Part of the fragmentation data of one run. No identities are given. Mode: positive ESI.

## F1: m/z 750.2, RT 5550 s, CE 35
# Vs (50-100%)
267.1, 450.5, 508.7, 517.0, 579.4, 591.3, 609.4, 676.4, 691.6, 714.5, 732.4
# S (15-50%)
231.2, 245.3, 291.0, 295.4, 340.8, 345.2, 375.4, 385.1, 387.3, 421.5, 435.5, 463.1, 495.4, 505.1, 511.4, 521.5, 555.3, 564.7, 578.7, 607.3, 619.3, 633.6, 689.8, 704.9, 721.9

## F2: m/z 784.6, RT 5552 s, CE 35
# Vs (50-100%)
275.2, 391.2, 761.9, 765.9, 766.8
# S (15-50%)
337.5, 339.2, 347.0, 397.7, 418.8, 431.4, 484.9, 504.6, 565.4, 668.6, 670.5, 683.5, 726.8, 741.7, 747.9, 749.6, 750.4, 755.7
# M (4-15%)
318.1, 325.0, 369.1, 440.0, 477.7, 522.2, 538.0, 645.3, 654.3, 696.3, 735.6, 738.7, 739.4

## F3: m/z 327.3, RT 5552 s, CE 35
# Vs (50-100%)
310.2
# M (4-15%)
214.1, 250.2, 282.3, 292.1

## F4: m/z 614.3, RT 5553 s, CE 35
# Vs (50-100%)
596.0, 597.0
# S (15-50%)
243.0, 307.4, 329.0, 365.5, 399.6, 457.7, 508.2, 518.6, 555.7, 561.2, 564.6, 572.7, 578.8, 579.4, 591.0, 597.6
# M (4-15%)
277.3, 290.3, 314.2, 323.5, 325.3, 361.3, 370.9, 389.5, 401.5, 459.5, 469.6, 510.6, 519.3, 525.7, 534.2, 565.6, 570.5, 594.3

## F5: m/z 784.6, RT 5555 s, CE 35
# Vs (50-100%)
450.0, 724.8, 766.0, 769.5, 774.9
# S (15-50%)
295.4, 305.3, 319.3, 359.2, 365.2, 378.8, 413.3, 416.2, 444.3, 455.2, 494.4, 499.2, 504.6, 506.1, 524.5, 565.6, 573.2, 591.3, 596.5, 635.6, 669.2, 699.5, 708.0, 722.5, 746.3, 747.5, 748.5, 766.8
# M (4-15%)
441.3, 485.3, 698.6

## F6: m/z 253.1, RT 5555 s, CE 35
# Vs (50-100%)
150.9, 253.1
# S (15-50%)
128.9, 195.1, 197.2, 235.1
# M (4-15%)
105.0, 141.1, 175.0, 177.0, 178.9, 207.0, 211.1, 217.2, 225.2, 238.1

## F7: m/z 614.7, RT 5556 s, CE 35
# Vs (50-100%)
596.3, 597.4
# S (15-50%)
293.1, 307.4, 411.2, 433.1, 491.3, 511.3, 554.3, 555.2, 568.6, 579.2, 582.0
# M (4-15%)
231.5, 239.1, 251.5, 265.2, 282.8, 294.0, 328.4, 347.1, 351.1, 355.1, 377.4, 381.3, 399.5, 419.5, 424.2, 475.6, 483.9, 532.7, 537.2, 541.4, 560.2, 565.1, 583.1

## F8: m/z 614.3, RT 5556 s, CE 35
# Vs (50-100%)
568.4, 595.3, 596.6, 597.2
# S (15-50%)
215.1, 250.9, 264.4, 284.5, 295.4, 308.7, 325.7, 359.1, 419.0, 422.4, 445.7, 465.1, 473.6, 481.1, 497.3, 540.5, 547.2, 554.9, 558.9, 560.2, 567.4, 573.1, 578.6, 579.2
# M (4-15%)
259.1, 282.0, 315.0, 335.2, 428.6, 484.4, 576.4, 582.1

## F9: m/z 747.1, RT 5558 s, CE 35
# Vs (50-100%)
728.6
# S (15-50%)
334.4, 466.2, 526.5, 587.5, 588.2, 646.6, 647.6, 674.3, 685.9, 689.6, 695.2, 702.3, 703.1, 710.9, 713.3
# M (4-15%)
227.1, 235.0, 264.8, 277.3, 299.2, 302.1, 403.0, 415.3, 447.6, 467.4, 469.4, 478.5, 479.2, 492.2, 541.6, 599.3, 679.6, 688.9, 693.4, 729.4

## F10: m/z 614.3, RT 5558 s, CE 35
# Vs (50-100%)
596.6, 597.8
# S (15-50%)
239.2, 254.2, 255.2, 256.6, 261.1, 271.1, 305.4, 306.4, 325.2, 331.1, 359.2, 367.2, 421.4, 456.7, 512.4, 568.1, 570.0, 572.6, 578.3, 583.0
# M (4-15%)
334.5, 341.0, 362.4, 380.1, 387.4, 410.1, 451.5, 463.2, 471.1, 509.9, 537.0, 547.6, 569.3, 595.6

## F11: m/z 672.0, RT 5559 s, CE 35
# Vs (50-100%)
653.4
# S (15-50%)
265.3, 573.7, 654.6, 655.4
# M (4-15%)
225.2, 300.8, 319.3, 321.3, 340.8, 389.2, 409.2, 417.4, 419.1, 433.1, 439.3, 443.5, 448.3, 458.4, 473.4, 479.3, 515.5, 554.3, 567.3, 576.6, 586.4, 592.1, 594.5, 597.4, 601.0, 611.1, 619.4, 625.4, 635.4, 638.0, 656.4

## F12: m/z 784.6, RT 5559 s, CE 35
# Vs (50-100%)
301.3, 437.5, 725.5, 727.1, 743.5
# S (15-50%)
253.4, 345.5, 423.0, 426.7, 428.8, 447.3, 451.8, 459.1, 464.4, 489.4, 503.3, 513.5, 553.6, 559.4, 579.5, 613.1, 651.7, 681.5, 711.3, 716.2, 741.4
# M (4-15%)
395.2, 398.2, 479.1, 519.2, 728.7, 733.1, 749.3, 765.4, 766.6, 768.1

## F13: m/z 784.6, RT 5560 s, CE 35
# Vs (50-100%)
698.2, 725.8, 751.4, 767.5
# S (15-50%)
306.5, 358.0, 380.1, 385.1, 401.3, 411.3, 415.3, 419.4, 429.4, 437.1, 444.9, 527.4, 545.3, 569.5, 571.4, 599.6, 610.9, 634.1, 665.6, 687.1, 691.5, 727.8, 742.1, 743.7, 748.7, 749.9, 766.1, 768.1
# M (4-15%)
327.2, 513.3, 563.8, 721.8

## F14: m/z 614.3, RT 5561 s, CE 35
# Vs (50-100%)
268.4, 556.5, 567.7, 572.2, 595.6, 596.5, 597.3
# S (15-50%)
177.3, 211.3, 237.2, 256.9, 265.2, 305.2, 307.3, 339.1, 377.3, 379.0, 381.2, 384.2, 392.4, 396.3, 409.2, 427.3, 468.7, 495.5, 503.0, 509.6, 524.8, 526.3, 535.5, 546.9, 565.1, 567.1, 573.2, 579.6, 585.4

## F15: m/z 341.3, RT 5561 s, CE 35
# Vs (50-100%)
323.2
# M (4-15%)
134.9, 143.0, 159.0, 168.9, 173.0, 247.3, 295.2, 305.3

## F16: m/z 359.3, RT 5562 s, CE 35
# Vs (50-100%)
341.4
# S (15-50%)
251.3
# M (4-15%)
135.0, 247.2, 265.3, 269.3, 315.1, 323.2, 340.6

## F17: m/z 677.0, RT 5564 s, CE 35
# Vs (50-100%)
397.7, 602.6, 641.5, 658.8, 659.5
# S (15-50%)
301.2, 357.2, 363.2, 403.0, 411.1, 437.1, 443.3, 449.2, 463.4, 475.4, 487.4, 500.7, 501.4, 518.2, 529.1, 551.4, 586.5, 587.5, 589.7, 593.2, 603.4, 605.3, 616.6, 617.8, 618.6, 625.9, 640.6, 643.1, 646.4, 648.2, 676.7

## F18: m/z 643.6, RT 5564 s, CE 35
# Vs (50-100%)
335.3, 625.1
# S (15-50%)
336.6, 340.3, 355.4, 399.1, 439.2, 453.6, 457.1, 459.2, 464.1, 475.4, 495.3, 545.5, 569.6, 586.0, 606.3, 607.6, 625.8, 643.5
# M (4-15%)
224.2, 285.2, 329.1, 332.0, 378.2, 473.2, 529.9, 537.3, 553.9, 565.5, 576.5, 579.5, 581.7, 594.2, 597.5, 602.2

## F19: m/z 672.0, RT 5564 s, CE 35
# Vs (50-100%)
653.4
# S (15-50%)
265.3, 597.3, 627.1, 655.0
# M (4-15%)
287.0, 293.1, 295.2, 299.0, 333.2, 363.2, 367.3, 391.0, 399.1, 404.8, 407.6, 419.3, 449.3, 450.5, 496.2, 509.5, 520.2, 526.6, 529.4, 537.8, 551.2, 566.5, 583.3, 593.7, 600.7, 625.6, 628.1, 635.7, 639.5, 651.3, 655.7

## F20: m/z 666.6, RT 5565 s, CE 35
# Vs (50-100%)
649.4
# S (15-50%)
379.6, 387.2, 469.4, 495.3, 535.5, 593.5, 607.5, 619.7, 621.5, 623.3
# M (4-15%)
193.0, 235.1, 269.5, 291.6, 327.0, 338.4, 343.3, 380.4, 385.4, 392.3, 423.4, 432.4, 439.5, 443.3, 463.4, 465.4, 491.6, 493.2, 515.3, 543.2, 579.7, 609.1, 620.8, 633.4, 639.9

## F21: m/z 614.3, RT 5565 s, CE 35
# Vs (50-100%)
282.3, 539.4, 567.5, 572.1, 573.4, 595.8, 597.4
# S (15-50%)
262.2, 285.2, 305.3, 307.3, 309.2, 360.8, 365.3, 383.3, 410.1, 414.1, 424.3, 456.1, 466.9, 483.4, 494.3, 522.5, 540.6, 547.2, 550.0, 551.2, 555.0, 561.3, 568.1, 569.6, 579.0, 583.4, 590.9, 596.5, 614.5

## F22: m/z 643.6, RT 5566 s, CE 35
# Vs (50-100%)
335.5, 625.4
# S (15-50%)
217.0, 299.0, 305.2, 331.2, 368.9, 429.4, 453.4, 499.5, 511.4, 545.3, 555.7, 587.6, 611.2, 643.6
# M (4-15%)
193.1, 265.2, 329.0, 336.3, 348.7, 357.3, 375.2, 393.3, 417.6, 435.5, 463.5, 523.2, 549.1, 565.5, 573.1, 597.9, 600.1, 607.9, 615.4, 626.3

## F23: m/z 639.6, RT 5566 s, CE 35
# Vs (50-100%)
389.3, 621.4
# S (15-50%)
371.2, 372.6, 387.2, 407.0, 611.7
# M (4-15%)
189.1, 233.0, 287.0, 295.0, 299.2, 313.3, 333.5, 343.3, 351.2, 359.3, 361.3, 367.3, 369.1, 403.2, 451.4, 463.5, 466.9, 481.5, 499.4, 509.4, 517.4, 537.1, 549.0, 549.9, 551.2, 581.0, 602.9, 603.6, 622.4

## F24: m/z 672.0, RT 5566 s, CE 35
# Vs (50-100%)
653.3, 655.3
# S (15-50%)
381.2, 435.1, 449.3, 551.4, 636.5, 654.4
# M (4-15%)
221.1, 225.0, 233.1, 237.1, 240.2, 310.4, 335.3, 339.3, 350.2, 351.4, 413.5, 423.4, 443.3, 467.5, 481.6, 488.4, 499.4, 503.7, 509.5, 539.4, 541.6, 549.2, 553.0, 593.6, 611.5, 622.0, 639.3, 671.8

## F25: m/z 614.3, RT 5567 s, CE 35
# Vs (50-100%)
567.5, 595.4, 596.4, 597.2
# S (15-50%)
252.9, 309.3, 350.5, 367.3, 371.5, 393.3, 410.3, 449.4, 454.4, 465.2, 484.3, 513.3, 526.5, 543.1, 553.4, 565.2, 568.6, 572.4, 573.4, 579.3, 594.0
# M (4-15%)
193.2, 237.1, 378.3, 386.4, 414.1, 443.6, 456.8, 477.5, 487.6, 505.1, 547.3

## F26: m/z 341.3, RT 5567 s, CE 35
# Vs (50-100%)
323.3
# M (4-15%)
120.9, 134.9, 143.0, 159.0, 169.0, 173.0, 209.1, 247.3, 299.1, 305.3

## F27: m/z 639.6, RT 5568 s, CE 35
# Vs (50-100%)
389.3, 621.4
# S (15-50%)
371.2, 387.3, 406.8, 611.5
# M (4-15%)
186.9, 205.1, 283.2, 289.0, 303.0, 311.3, 353.1, 369.7, 411.5, 420.4, 429.7, 441.3, 465.2, 477.5, 481.2, 507.4, 509.4, 521.4, 553.2, 565.4, 579.4, 581.1, 586.7, 589.8, 593.0, 603.6, 622.2

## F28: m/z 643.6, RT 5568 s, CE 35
# Vs (50-100%)
335.5, 391.3, 465.6, 495.2, 585.8, 597.6, 625.1, 625.9, 626.6, 643.5
# S (15-50%)
207.1, 227.1, 239.3, 246.3, 273.3, 281.3, 283.5, 295.1, 297.5, 327.2, 336.1, 337.3, 345.4, 389.3, 394.2, 406.4, 408.6, 479.5, 516.3, 539.0, 541.5, 545.5, 552.1, 555.6, 607.5, 612.9

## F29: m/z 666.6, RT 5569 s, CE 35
# Vs (50-100%)
648.5
# S (15-50%)
200.8, 272.1, 282.1, 286.7, 293.2, 336.3, 337.2, 386.0, 407.2, 410.2, 470.4, 526.5, 547.6, 576.5, 593.3, 604.3, 606.5, 630.5, 649.7
# M (4-15%)
370.9, 382.5, 407.9, 449.5, 451.2, 459.0, 460.3, 463.5, 466.2, 477.6, 507.6, 518.5, 528.6, 598.6, 609.6, 610.7

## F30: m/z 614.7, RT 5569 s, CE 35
# Vs (50-100%)
579.2, 596.4, 597.3
# S (15-50%)
225.5, 253.1, 279.2, 311.0, 323.4, 327.7, 330.0, 336.3, 395.4, 425.4, 467.4, 468.3, 497.8, 512.2, 525.3, 529.4, 531.1, 537.4, 551.0, 561.2, 565.4, 568.8, 569.7, 570.4, 582.6, 583.3
# M (4-15%)
305.4, 307.3, 415.3, 426.2, 470.2, 483.6, 547.2

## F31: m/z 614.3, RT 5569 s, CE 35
# Vs (50-100%)
567.4, 568.0, 596.6, 597.4
# S (15-50%)
227.0, 261.2, 268.6, 269.3, 280.3, 282.4, 283.2, 312.2, 332.6, 337.6, 341.4, 365.5, 381.1, 389.5, 405.7, 415.3, 441.4, 450.4, 463.2, 480.2, 486.8, 553.8, 555.5, 558.7, 570.4, 572.5, 573.1, 577.9, 579.1, 581.4, 585.7, 595.5

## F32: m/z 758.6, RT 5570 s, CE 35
# Vs (50-100%)
502.5, 740.1
# S (15-50%)
382.2, 386.1, 404.5, 436.3, 458.5, 475.1, 487.6, 516.3, 557.8, 583.6, 625.1, 659.5, 698.5, 699.6, 712.0, 719.4, 741.0, 743.2
# M (4-15%)
341.1, 405.3, 412.1, 484.6, 548.0, 566.2, 578.3, 596.9, 610.4, 622.4, 641.3, 653.7, 684.6, 694.5, 715.9, 758.6

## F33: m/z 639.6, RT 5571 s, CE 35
# Vs (50-100%)
389.3, 621.5
# S (15-50%)
369.3, 371.3, 387.2, 407.0, 430.1, 611.7
# M (4-15%)
211.1, 249.2, 269.4, 280.8, 309.3, 311.2, 312.8, 326.9, 331.1, 349.4, 350.8, 372.9, 379.5, 387.8, 404.8, 419.4, 425.3, 447.2, 451.0, 477.1, 507.1, 509.3, 553.2, 581.4, 603.4, 606.9, 612.8, 622.3

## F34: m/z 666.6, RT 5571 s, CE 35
# Vs (50-100%)
560.4, 599.7, 608.5, 648.4
# S (15-50%)
196.0, 208.0, 221.9, 281.3, 301.5, 321.4, 354.2, 364.4, 370.2, 402.2, 421.3, 425.3, 459.5, 467.3, 470.0, 493.1, 524.3, 530.8, 549.0, 550.4, 555.4, 562.3, 578.3, 592.4, 595.3, 603.9, 606.5, 607.6, 613.0, 617.3, 634.7, 649.9

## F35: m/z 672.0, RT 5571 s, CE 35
# Vs (50-100%)
366.2, 590.3, 613.3, 625.5, 626.8, 628.3, 635.2, 653.2, 654.7
# S (15-50%)
247.5, 253.1, 265.4, 295.4, 313.3, 324.3, 357.3, 369.3, 383.0, 387.1, 410.5, 418.3, 481.4, 499.5, 509.4, 515.4, 567.9, 568.6, 584.2, 594.6, 599.3, 609.9, 612.1, 636.0, 640.5, 644.5, 653.8

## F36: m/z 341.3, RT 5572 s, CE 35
# Vs (50-100%)
323.3
# M (4-15%)
135.0, 143.0, 168.9, 172.9, 283.2, 305.3

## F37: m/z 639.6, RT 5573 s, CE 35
# Vs (50-100%)
389.3, 406.8, 621.4
# S (15-50%)
359.4, 369.2, 371.4, 387.4, 430.2, 604.0, 607.4, 611.6
# M (4-15%)
187.1, 205.1, 229.1, 232.9, 249.3, 255.2, 256.2, 271.2, 311.3, 327.4, 333.0, 343.2, 370.3, 404.9, 417.1, 421.6, 437.6, 467.4, 479.6, 551.4, 563.1, 564.7, 582.7, 590.4, 622.4

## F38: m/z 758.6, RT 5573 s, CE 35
# Vs (50-100%)
219.2, 445.5, 739.4, 740.5, 741.5
# S (15-50%)
245.3, 250.3, 253.3, 256.0, 306.5, 383.5, 387.4, 409.2, 411.2, 419.6, 423.2, 449.1, 457.5, 476.5, 499.1, 522.1, 557.7, 577.2, 597.3, 604.6, 611.5, 642.5, 656.7, 671.0, 698.7, 702.9, 717.0, 726.7
# M (4-15%)
395.1, 471.6, 623.9

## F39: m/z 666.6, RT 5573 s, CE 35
# Vs (50-100%)
337.2, 564.5, 599.6, 643.1, 648.6
# S (15-50%)
235.3, 306.3, 329.0, 335.2, 348.0, 377.5, 382.2, 383.4, 397.4, 421.3, 440.4, 441.3, 474.2, 508.5, 535.3, 536.4, 562.1, 568.3, 595.1, 597.3, 604.8, 612.5, 634.7, 635.6, 637.4, 649.4
# M (4-15%)
371.1, 396.4, 557.4, 579.5, 631.1

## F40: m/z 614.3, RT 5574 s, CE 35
# Vs (50-100%)
596.2
# S (15-50%)
379.5, 387.9, 405.9, 427.6, 479.1, 510.2, 520.7, 525.4, 547.3, 549.6, 554.3, 565.3, 568.6, 570.4, 572.6, 573.4, 578.4, 579.2, 597.1
# M (4-15%)
196.4, 283.3, 286.9, 299.2, 307.4, 336.2, 341.1, 381.2, 439.4, 482.7, 546.0, 548.3, 553.5, 561.3, 564.5, 586.4

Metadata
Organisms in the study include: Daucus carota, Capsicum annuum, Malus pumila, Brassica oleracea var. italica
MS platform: LTQ-FT (Thermo Fisher Scientific)
This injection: tissue: flesh of fruit; organism: Vitis sp.; isolate: KDRI2022_SE62_KP007
Data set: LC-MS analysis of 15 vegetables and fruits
